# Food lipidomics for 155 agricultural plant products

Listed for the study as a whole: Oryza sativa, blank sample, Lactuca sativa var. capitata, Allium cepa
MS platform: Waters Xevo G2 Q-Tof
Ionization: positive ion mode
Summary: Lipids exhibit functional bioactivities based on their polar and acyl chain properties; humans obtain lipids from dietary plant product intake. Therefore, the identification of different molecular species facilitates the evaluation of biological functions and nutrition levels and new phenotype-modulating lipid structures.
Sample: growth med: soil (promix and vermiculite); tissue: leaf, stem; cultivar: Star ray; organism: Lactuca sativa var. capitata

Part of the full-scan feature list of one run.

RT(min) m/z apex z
8.41 997.854 7.4e2 -
8.41 716.519 4.5e2 -
8.41 1204.337 3.2e2 -
8.41 759.587 3.1e2 -
8.42 1037.879 7.4e2 -
8.42 1085.750 6.7e2 -
8.42 824.767 4.3e2 -
8.42 1202.338 3.7e2 -
8.42 977.828 9.3e2 -
8.42 149.931 7.2e2 -
8.42 824.750 6.9e2 -
8.42 688.487 5.7e2 -
8.42 780.548 3.9e2 1
8.42 1084.725 3.1e2 -
8.42 690.505 1.3e3 -
8.42 714.498 1.1e3 -
8.42 887.789 7.5e2 -
8.42 1022.889 7.0e2 1
8.42 899.803 5.6e2 -
8.43 976.829 6.4e2 -
8.43 535.429 4.5e2 -
8.43 338.342 4.3e2 -
8.43 895.551 4.1e2 -
8.43 1000.818 3.7e2 -
8.43 890.045 3.2e2 -
8.43 979.843 3.1e2 -
8.44 890.786 9.3e2 -
8.44 149.934 8.3e2 -
8.44 972.835 5.0e2 -
8.44 894.560 5.0e2 -
8.44 873.574 4.0e2 -
8.44 1036.880 1.4e3 -
8.44 782.568 7.0e2 -
8.44 147.935 6.2e2 -
8.44 964.843 5.8e2 -
8.44 775.701 3.6e2 -
8.44 907.524 3.2e2 -
8.45 147.932 1.1e3 -
8.45 188.958 8.2e2 -
8.45 978.831 5.9e2 -
8.45 977.795 3.3e2 -
8.45 1064.893 5.6e2 -
8.45 695.461 4.0e2 -
8.45 1206.324 3.6e2 -
8.45 870.692 3.2e2 -
8.45 719.455 3.2e2 -
8.45 811.741 3.1e2 -
8.45 834.749 3.1e2 -
8.46 891.796 6.5e2 -
8.46 834.786 5.4e2 1
8.46 167.035 4.8e2 -
8.46 919.815 4.0e2 -
8.47 926.812 8.2e2 1
8.47 149.025 6.6e2 -
8.47 853.708 5.8e2 -
8.47 713.507 3.8e2 -
8.47 894.530 3.6e2 -
8.48 808.767 6.5e2 1
8.48 758.551 6.3e2 -
8.48 964.872 5.1e2 -
8.48 171.150 5.0e2 -
8.49 853.735 7.3e2 1
8.49 169.135 5.6e2 -
8.49 869.692 4.0e2 -
8.49 776.739 3.2e2 -
8.50 662.685 7.9e2 -
8.50 410.381 5.9e2 -
8.51 409.384 1.3e3 -
8.51 872.589 9.1e2 -
8.51 759.588 3.9e2 -
8.51 279.166 3.9e2 -
8.51 782.756 7.5e2 1
8.51 891.811 7.4e2 -
8.51 918.820 4.9e2 -
8.51 924.832 4.7e2 -
8.51 862.785 4.6e2 -
8.51 691.521 3.9e2 -
8.52 149.935 8.9e2 -
8.52 951.807 6.0e2 -
8.52 704.625 5.9e2 -
8.52 878.798 5.0e2 -
8.52 950.816 4.9e2 -
8.52 139.121 4.2e2 -
8.52 662.679 1.1e3 1
8.52 763.703 4.4e2 -
8.52 575.493 4.3e2 -
8.52 896.683 3.8e2 -
8.52 808.552 6.5e2 -
8.52 714.525 5.1e2 -
8.52 169.131 4.5e2 -
8.52 780.562 3.5e2 -
8.52 697.476 3.0e2 -
8.53 391.283 1.5e3 -
8.53 810.756 1.4e3 1
8.53 916.820 1.3e3 1
8.53 784.562 7.1e2 -
8.53 925.808 6.1e2 -
8.53 836.770 5.5e2 -
8.53 782.550 3.9e2 -
8.53 703.713 3.5e2 -
